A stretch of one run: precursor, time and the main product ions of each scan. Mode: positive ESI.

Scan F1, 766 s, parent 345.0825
{"masses": [332.0726,331.1743,331.0787,330.0718,329.0656,326.1432,325.1481,315.0488,313.0630,312.0615,301.0516,300.0692,299.0978,288.0526,287.0557,284.0711,282.0394,281.0449,253.0439,251.1498,241.0855,227.0982,213.0893,177.0541,95.0879,69.0707],
 "heights": [5,4,22,100,46,4,5,21,8,43,3,5,3,4,30,4,8,27,3,5,4,4,5,7,4,4]}

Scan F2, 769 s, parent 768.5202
{"masses": [395.3148,394.2758,393.2848,377.2658,376.2581],
 "heights": [4,15,100,30,94]}

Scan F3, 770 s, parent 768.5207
{"masses": [718.2857,395.2855,394.2922,393.2880,378.2751,377.2633,376.2592],
 "heights": [3,9,27,100,5,22,87]}

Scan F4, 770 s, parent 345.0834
{"masses": [332.0827,331.0737,330.0739,329.0647,316.0555,315.1602,315.0514,314.0775,313.0668,312.0642,311.0615,288.0588,287.0556,284.0674,283.0495,282.0495,281.0442,135.0432],
 "heights": [5,14,100,61,6,5,29,4,14,63,5,6,44,14,5,5,33,4]}

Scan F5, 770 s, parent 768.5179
{"masses": [394.2881,393.2854,377.2633,376.2586],
 "heights": [23,63,28,100]}

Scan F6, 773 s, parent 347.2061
{"masses": [345.0969,331.0677,330.0803,315.1570,313.0613,312.0637,287.0569,282.0388,279.1802,270.1897,269.1915,257.1151,242.1703,241.1590,241.1222,239.1442,231.1004,229.0866,227.1411,223.1082,215.1401,213.1257,201.1237,199.1116,187.1130,185.0985,176.1169,175.1101,173.0960,171.0829,161.0970,160.0825,159.0816,147.0795,109.1000,95.0858],
 "heights": [21,18,33,23,12,13,10,10,14,11,43,11,10,13,13,19,40,14,18,12,15,55,23,44,20,27,10,100,20,13,66,10,25,29,10,26]}

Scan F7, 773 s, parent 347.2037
{"masses": [345.0957,331.0702,315.1685,297.2288,279.1704,270.1948,269.1897,244.1051,241.1418,239.1450,232.1057,231.1019,227.1467,225.1319,215.1381,214.1323,213.1256,211.1129,207.1083,201.1267,199.1136,189.1255,185.0967,176.1190,175.1109,173.0963,171.0823,162.0980,161.0956,160.0934,159.0779,147.0798,123.1125,121.0649,109.1019,95.0862],
 "heights": [17,12,18,11,15,20,57,14,14,22,14,47,23,11,17,14,56,13,12,29,63,24,34,13,100,37,12,12,83,14,27,33,11,16,14,25]}

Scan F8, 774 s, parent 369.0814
{"masses": [305.0764,293.0832,277.0894,267.0652,263.0779,249.1304,237.0530,218.0502,217.0484,201.0573,199.0410,189.0614,187.0395,185.0599,179.0285,174.0630,173.0604,161.0553,157.1329,149.0268,145.0644,143.0506,136.0484,135.0441,131.0482,115.0580,81.0356],
 "heights": [4,7,3,5,3,4,4,4,30,4,12,4,12,7,4,9,61,4,3,10,6,28,9,100,6,6,6]}

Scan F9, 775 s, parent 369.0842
{"masses": [333.1237,293.0728,279.0755,277.0796,267.0636,263.0668,249.0962,247.0669,235.0772,229.0510,219.0725,217.1565,217.0489,201.0522,199.0378,189.0778,187.0405,185.0621,179.0345,175.0697,174.0638,173.0592,161.0607,160.0475,159.0428,149.0221,148.0546,145.0655,144.0519,143.0485,136.0517,135.0449,131.0521,115.0569,81.0332],
 "heights": [3,7,4,6,7,3,4,6,4,5,4,3,22,5,12,3,12,9,4,4,4,77,3,4,7,17,3,8,7,25,7,100,6,10,3]}

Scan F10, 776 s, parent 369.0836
{"masses": [294.1049,293.0801,275.0642,267.0643,229.0458,219.0756,217.0499,199.0384,187.0401,185.0630,174.0647,173.0602,159.0395,149.0255,143.0489,136.0496,135.0442,115.0551],
 "heights": [3,4,4,5,4,3,22,12,11,5,8,63,7,12,20,5,100,10]}

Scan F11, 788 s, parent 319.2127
{"masses": [273.2345,230.2224,217.0985,215.1418,214.8987,213.1268,203.1488,200.1504,200.1179,199.1119,189.1542,183.1367,175.1138,173.0979,171.0742,162.0999,161.0956,159.1181,159.0775,157.1039,147.1177,147.0831,135.1145,135.0408,133.0640,131.0881,121.0975,121.0641,119.0832,117.0677,109.0988,107.0858,95.0847,91.0570,81.0692,69.0682],
 "heights": [7,6,7,9,6,12,7,7,6,17,7,7,23,11,8,14,100,6,10,6,6,14,7,6,10,10,8,13,6,13,12,11,10,11,7,20]}

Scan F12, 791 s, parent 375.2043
{"masses": [315.2437,315.1884,302.1962,298.2325,297.1873,293.2094,292.1964,269.2157,259.1705,249.1440,247.1220,229.1258,213.0914,209.1288,201.1272,200.1175,191.1400,177.1286,175.1467,173.1686,173.1336,171.0902,159.0876,146.0988,95.0478,84.0538,83.0502,67.0717,67.0546],
 "heights": [45,46,48,26,43,58,40,34,27,24,38,32,26,51,44,28,63,28,32,25,32,24,27,26,100,30,72,33,26]}

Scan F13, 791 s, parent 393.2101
{"masses": [377.2613,376.2564,315.1942,298.1704,297.1681,293.1979,257.1691,255.1509,252.1725,237.1752,219.1375,209.1438,201.1250,192.1411,191.1496,189.1187,175.1477,175.0721,173.1356,161.1404,159.1142,147.0720,133.1033,95.0497,83.0484],
 "heights": [19,100,3,3,13,4,3,5,4,5,7,3,5,3,8,3,9,4,3,4,3,3,8,12,7]}

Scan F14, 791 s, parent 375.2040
{"masses": [358.2470,316.2053,315.2384,315.1954,302.1872,298.1732,297.1818,293.2170,293.1765,292.2028,279.1694,262.7658,231.1741,229.1290,227.1134,219.1508,203.1497,201.1311,191.1416,185.1508,176.1481,175.1496,175.0782,174.1374,173.1351,159.1029,158.1005,121.1032,119.0857,113.0927,109.0743,95.0835,95.0487,83.0482,81.0665,67.0539],
 "heights": [8,7,12,26,10,11,18,13,12,10,9,9,7,7,11,10,8,39,22,6,7,7,10,9,9,11,8,11,15,16,6,10,100,48,8,24]}

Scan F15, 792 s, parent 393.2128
{"masses": [378.2546,377.2616,376.2609,333.2205,315.2018,298.1719,297.1693,292.2019,282.1772,255.1618,251.1719,237.1544,233.1585,221.1215,220.1432,219.1389,202.1307,201.1257,192.1641,191.1429,176.1591,175.1476,175.1129,173.1382,163.1125,151.0717,135.1240,135.0918,133.1006,123.1191,123.0362,119.0825,113.0628,95.0495,83.0487,81.0686],
 "heights": [5,22,100,5,4,9,21,4,4,9,4,6,5,4,5,24,6,18,5,29,4,12,5,4,7,4,5,5,16,5,5,14,4,40,8,7]}

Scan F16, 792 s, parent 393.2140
{"masses": [377.2635,376.2602,315.2054,302.1903,298.1992,297.1704,255.2150,255.1685,251.1683,237.1615,219.1369,209.1314,203.1409,201.1309,193.0908,192.1494,191.1426,176.1522,175.1496,173.1334,151.0767,150.0547,148.1300,145.0991,141.0529,137.0584,135.0799,133.0996,120.0891,119.0826,95.0843,95.0484,85.0185,83.0477,81.0682,67.0503],
 "heights": [24,100,6,4,6,36,5,7,6,5,32,5,8,40,4,5,39,6,11,5,4,4,4,4,5,4,6,24,5,17,9,27,4,7,8,5]}

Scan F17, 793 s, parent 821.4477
{"masses": [623.0319,412.2389,411.2531,395.2388,394.2362,393.2285,377.2314,376.2199,375.2166,358.1978,357.2035,347.2225,334.2032,333.2076,323.1811,316.1937,315.1911,310.1773,309.1681,305.2077,298.1769,297.1771,255.1580,237.1512,233.1647,231.1382,219.1378,203.1304,201.1234,191.1935,191.1385,176.1429,175.1462,119.0840,114.1010,113.0952],
 "heights": [4,5,8,4,14,45,4,21,100,4,17,5,7,25,5,6,22,6,24,12,9,40,8,4,4,5,4,5,17,4,4,4,7,4,5,25]}

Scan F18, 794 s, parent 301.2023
{"masses": [284.2082,283.2046,255.1742,241.1599,228.1458,227.1433,215.1423,214.1322,213.1278,212.1190,202.1335,201.1290,199.1126,187.1112,186.1027,185.0967,175.1126,174.0988,173.0961,172.0844,171.0816,161.0965,160.0836,159.0805,148.0828,147.0797,144.0571,131.0853,123.1169,121.0630,109.1022,95.0870,83.0830,81.0684,69.0697,67.0527],
 "heights": [10,42,8,7,13,53,7,6,27,4,4,16,26,20,6,44,8,7,53,9,34,23,12,100,4,24,4,7,25,6,15,5,7,12,30,5]}

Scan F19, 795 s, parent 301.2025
{"masses": [284.2084,283.2068,255.1740,241.1606,228.1454,227.1429,215.1432,214.1318,213.1277,212.1170,201.1258,200.1161,199.1122,189.1299,187.1120,186.1000,185.0965,175.1106,174.1003,173.0959,172.0860,171.0811,161.0970,160.0838,159.0808,158.0746,147.0798,137.1310,131.0863,123.1164,121.0648,109.1009,95.0871,83.0852,81.0695,69.0698],
 "heights": [9,46,8,9,11,61,8,6,30,3,17,5,26,3,18,8,39,8,7,47,10,34,19,11,100,3,28,3,5,25,9,18,6,9,10,28]}

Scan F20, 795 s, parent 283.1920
{"masses": [255.1723,241.1528,228.1555,227.1438,225.1218,215.1439,214.1408,213.1242,212.1185,211.1082,201.1255,199.1616,199.1124,198.1052,187.1086,186.0996,185.0985,184.0857,183.1074,173.0947,172.0859,171.0790,161.0978,160.0856,159.0789,157.1004,147.0798,145.0622,123.1161,121.0648,109.0994,95.0851,83.0863,81.0704,79.0530,69.0696],
 "heights": [10,8,15,79,10,14,11,49,17,8,19,9,51,22,16,21,100,12,8,32,15,80,18,9,40,9,70,12,36,14,11,19,16,24,12,19]}

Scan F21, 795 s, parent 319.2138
{"masses": [283.2073,241.1583,228.1474,227.1431,215.1425,214.1296,213.1276,212.1212,201.1291,200.1166,199.1115,187.1129,186.1010,185.0966,175.1116,174.1006,173.0956,172.0854,171.0812,162.0986,161.0966,160.0842,159.0809,158.0701,147.0806,145.0633,144.0547,141.0710,131.0849,123.1174,121.0650,109.1010,95.0848,83.0867,81.0690,69.0690],
 "heights": [9,6,6,26,7,4,14,3,12,3,18,9,5,28,12,4,34,7,37,5,31,13,100,4,20,4,4,4,10,8,8,14,4,3,8,17]}

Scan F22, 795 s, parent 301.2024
{"masses": [284.2082,283.2068,255.1739,241.1590,228.1459,227.1430,215.1414,214.1324,213.1273,212.1187,201.1271,200.1146,199.1116,198.1036,187.1120,186.1003,185.0954,175.1102,174.1000,173.0960,172.0856,171.0804,161.0964,160.0836,159.0805,147.0809,137.1327,131.0861,123.1163,121.0649,109.1011,95.0866,83.0849,81.0701,69.0695,67.0533],
 "heights": [13,50,6,9,10,55,7,8,32,4,14,4,21,3,17,8,45,10,7,49,7,38,22,9,100,22,3,5,23,8,17,5,8,11,27,4]}

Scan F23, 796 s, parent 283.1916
{"masses": [241.1606,228.1459,227.1434,215.1500,214.1347,213.1280,212.1206,201.1259,199.1114,198.1049,187.1101,186.1032,185.0966,184.0863,176.1180,175.1150,174.1033,173.0940,172.0843,171.0809,170.0755,161.0982,159.0782,158.0729,149.1349,148.0842,147.0789,145.0651,124.1244,123.1178,121.0641,109.1004,95.0869,83.0854,81.0684,69.0687],
 "heights": [10,24,62,8,10,53,16,20,58,17,23,27,100,12,13,11,9,52,22,88,8,21,46,12,8,10,63,12,9,35,22,17,21,22,36,23]}

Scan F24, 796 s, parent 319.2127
{"masses": [283.2075,241.1630,228.1488,227.1439,215.1416,214.1295,213.1278,212.1176,201.1269,200.1146,199.1117,187.1108,186.1004,185.0961,175.1114,174.0997,173.0962,172.0845,171.0800,162.0999,161.0959,160.0833,159.0803,147.0806,141.0699,131.0852,123.1178,121.0650,109.1015,95.0854,83.0856,81.0695,69.0699],
 "heights": [8,3,4,24,6,4,14,3,8,3,14,9,4,26,7,5,28,8,38,4,23,11,100,14,3,8,7,6,9,4,3,6,19]}

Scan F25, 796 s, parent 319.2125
{"masses": [283.2035,241.1599,228.1466,227.1435,215.1440,214.1296,213.1272,201.1269,199.1116,187.1101,186.1005,185.0960,175.1114,174.0994,173.0958,172.0863,171.0807,161.0958,160.0842,159.0806,158.0752,147.0795,144.0569,141.0699,131.0845,123.1176,121.0646,109.1016,95.0858,83.0855,81.0699,69.0697],
 "heights": [7,5,6,24,3,5,15,9,15,8,4,27,7,3,27,5,35,23,11,100,3,16,3,4,7,7,6,10,4,6,7,21]}

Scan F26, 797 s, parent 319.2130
{"masses": [283.2060,241.1586,228.1487,227.1433,215.1418,213.1264,201.1281,199.1124,187.1125,186.1009,185.0959,175.1113,174.0999,173.0961,172.0855,171.0805,161.0958,160.0850,159.0804,158.0726,147.0809,144.0574,141.0706,131.0855,123.1172,121.0647,109.1011,95.0857,83.0853,81.0702,69.0699],
 "heights": [9,5,5,24,4,15,9,15,8,3,29,7,5,32,7,39,21,10,100,3,14,4,3,8,8,7,10,4,4,6,18]}

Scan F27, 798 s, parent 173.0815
{"masses": [171.0765,159.0807,158.0721,157.0638,156.0861,155.0858,154.0787,153.0668,145.0993,145.0637,143.0837,142.0713,141.0722,140.0612,130.0765,129.0681,128.0611,127.0511,121.0645,119.0855,117.0686,116.0630,115.0549,105.0700,103.0553,91.0559],
 "heights": [9,9,100,28,4,24,5,13,20,12,6,3,3,5,35,45,40,6,10,5,11,5,21,20,4,9]}

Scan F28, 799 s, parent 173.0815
{"masses": [171.0811,160.0864,159.0773,158.0719,157.0655,155.0837,154.0797,153.0699,147.0772,146.1376,146.0725,145.0970,145.0674,144.0603,143.0849,141.0656,139.0571,132.0540,131.0840,130.0760,129.0706,128.0622,127.0562,121.0657,117.0722,116.0545,115.0532,105.0678,103.0567,77.0378],
 "heights": [5,5,12,100,25,24,5,14,7,5,3,21,14,3,7,7,3,5,4,31,35,27,4,9,15,4,22,30,5,4]}

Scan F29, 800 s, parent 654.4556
{"masses": [336.2530,320.2296,319.2278,302.2216,301.2161,284.2076,283.2056,227.1447,177.0911,173.0962,171.0784,159.0799,123.1160],
 "heights": [10,9,42,16,100,13,59,4,9,4,3,19,4]}

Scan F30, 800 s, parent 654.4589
{"masses": [336.2541,320.2312,319.2274,302.2212,301.2162,284.2123,283.2068,227.1442,191.1018,185.0961,177.0897,173.0963,159.0806,123.1160],
 "heights": [6,11,44,23,100,14,64,4,4,4,7,5,17,7]}

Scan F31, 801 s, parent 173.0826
{"masses": [171.0812,160.1128,159.0739,158.0723,157.0649,156.0861,155.0839,155.0573,153.0735,147.0776,145.1006,145.0640,143.0833,141.0642,140.0592,133.0745,131.1059,131.0748,130.0772,129.0709,128.0606,127.0531,117.0662,116.0612,115.0547,105.0711,103.0535,95.0550,91.0569,77.0381],
 "heights": [5,6,9,100,17,6,20,5,11,5,16,14,13,5,4,5,4,4,19,47,16,4,10,4,15,25,12,4,11,5]}

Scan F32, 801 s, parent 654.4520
{"masses": [336.2551,320.2300,319.2257,302.2186,301.2163,284.2104,283.2056,227.1448,177.0905,173.0972,159.0802,123.1166],
 "heights": [8,13,48,23,100,14,67,5,8,5,16,5]}

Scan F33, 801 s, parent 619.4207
{"masses": [602.4196,601.4276,584.4117,583.4042,566.4133,565.4086,495.3290,441.2683,337.2433,302.2138,301.2179,297.2160,295.2091,285.2092,284.2068,283.2061,281.1914,245.1486,241.1582,229.1594,228.1477,227.1425,215.1441,213.1252,201.1253,199.1129,187.1089,185.0962,175.1118,173.0946,171.0812,162.0938,161.0999,160.0829,159.0801,147.0819],
 "heights": [6,9,12,22,9,30,5,6,6,6,17,6,7,9,26,100,11,34,7,10,13,40,13,12,13,6,6,8,9,13,5,6,8,7,26,11]}

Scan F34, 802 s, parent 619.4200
{"masses": [602.4102,601.4313,584.4267,583.4133,566.3959,565.4012,441.2643,351.2578,302.2185,301.2150,299.1954,285.2164,284.2112,283.2051,281.1912,245.1551,241.1596,229.1576,228.1493,227.1441,225.1286,217.1563,216.1520,215.1429,213.1287,201.1263,199.1141,187.1120,185.1000,175.1107,173.0938,171.0777,161.0953,159.0798,123.1149,69.0688],
 "heights": [7,12,12,26,10,27,7,6,15,31,9,9,23,100,9,34,8,12,12,41,6,6,6,19,11,11,8,10,7,10,30,9,13,38,7,7]}

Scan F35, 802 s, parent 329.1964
{"masses": [313.1760,303.1901,295.1915,269.1902,243.1703,241.1631,239.1114,229.0961,227.1359,225.0836,223.1001,215.1063,213.1146,205.0855,201.1257,199.1804,199.1178,185.0921,175.1115,173.0956,162.0988,161.0960,159.0807,153.0517,145.0244,121.0686,110.1022,109.1011,96.0948,95.0853,85.0635,81.1002,69.0690],
 "heights": [6,3,4,6,4,11,3,4,5,5,5,5,6,6,6,4,4,10,6,6,6,100,6,4,6,4,4,35,5,16,4,4,4]}

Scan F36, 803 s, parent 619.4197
{"masses": [601.4233,584.4022,583.4185,566.4010,565.3997,441.2753,365.2779,302.2179,301.2137,297.2179,295.2134,285.2278,284.2165,283.2068,267.1768,246.1530,245.1541,241.1590,231.1333,229.1564,228.1458,227.1447,215.1426,213.1300,201.1301,199.1104,187.1074,185.0969,175.1133,173.0950,171.0820,161.0944,159.0810,123.1159,121.0631,109.1002],
 "heights": [12,11,34,19,23,9,7,8,24,8,7,6,21,100,6,7,29,9,7,16,13,75,11,23,15,15,16,11,12,28,8,16,29,7,6,10]}

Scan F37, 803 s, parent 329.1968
{"masses": [313.1895,303.1786,297.2036,269.1932,242.1650,241.1578,239.1537,229.0869,227.1923,217.0850,215.1270,213.1292,211.0870,205.0841,199.1047,197.0972,187.0732,185.1002,175.1121,162.1051,161.1589,161.0972,159.0804,155.1041,145.0955,135.0824,123.0815,121.0644,109.1012,109.0255,107.0829,105.0674,97.0965,96.0858,95.0863,81.0683],
 "heights": [6,4,5,8,5,16,4,6,4,9,7,9,4,9,4,6,5,8,10,11,4,100,9,5,4,5,4,6,50,4,4,4,4,4,11,8]}

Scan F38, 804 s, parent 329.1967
{"masses": [313.1756,269.1917,261.1126,242.1573,241.1598,229.0878,225.1210,223.1076,213.1251,205.0860,201.1245,199.1114,187.1280,187.0764,185.0954,177.0634,175.1098,173.0958,162.0958,161.0964,159.0817,147.1048,135.0763,133.1034,121.0625,109.1015,95.0847,93.0695,81.0670,67.0527],
 "heights": [5,9,3,4,12,6,4,5,5,7,6,5,6,4,7,3,9,5,15,100,5,3,5,3,6,40,10,4,7,7]}

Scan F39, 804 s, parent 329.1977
{"masses": [313.1764,303.1961,275.1291,269.1847,257.1148,242.1683,241.1568,239.1430,229.0880,227.1454,219.0911,211.1566,205.0833,201.1180,199.1117,199.0675,197.1012,187.1055,185.0967,175.1133,173.0950,162.1006,161.0956,159.0807,146.0694,133.1022,121.0644,109.1023,107.0872,105.0667,95.0851,91.0526,83.0837,81.0704,67.0542],
 "heights": [10,4,4,4,3,5,18,4,4,4,5,4,11,3,7,3,6,6,4,9,5,12,100,6,4,3,5,31,3,5,12,4,3,6,6]}

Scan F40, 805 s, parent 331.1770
{"masses": [315.2316,314.1839,313.1793,298.1522,297.1851,295.1754,261.1104,257.1131,247.0962,243.1004,241.1556,231.1004,229.0811,219.0993,217.0844,215.0740,211.1086,205.0867,199.0990,193.0848,187.0801,177.0532,175.1131,174.1018,162.1008,161.0953,159.0795,149.0943,121.0641,110.1059,109.1011,95.0865,83.0851,81.0719,69.0696,67.0539],
 "heights": [9,11,46,9,10,12,12,9,10,16,10,9,28,8,14,9,10,18,9,11,9,15,14,9,18,84,13,8,12,14,100,11,10,13,10,13]}

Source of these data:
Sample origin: Eremophila retropila
MS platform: micrOTOF-Q II
Setting: eremean
Phylogenetic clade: h
Material: leaf extract
Study: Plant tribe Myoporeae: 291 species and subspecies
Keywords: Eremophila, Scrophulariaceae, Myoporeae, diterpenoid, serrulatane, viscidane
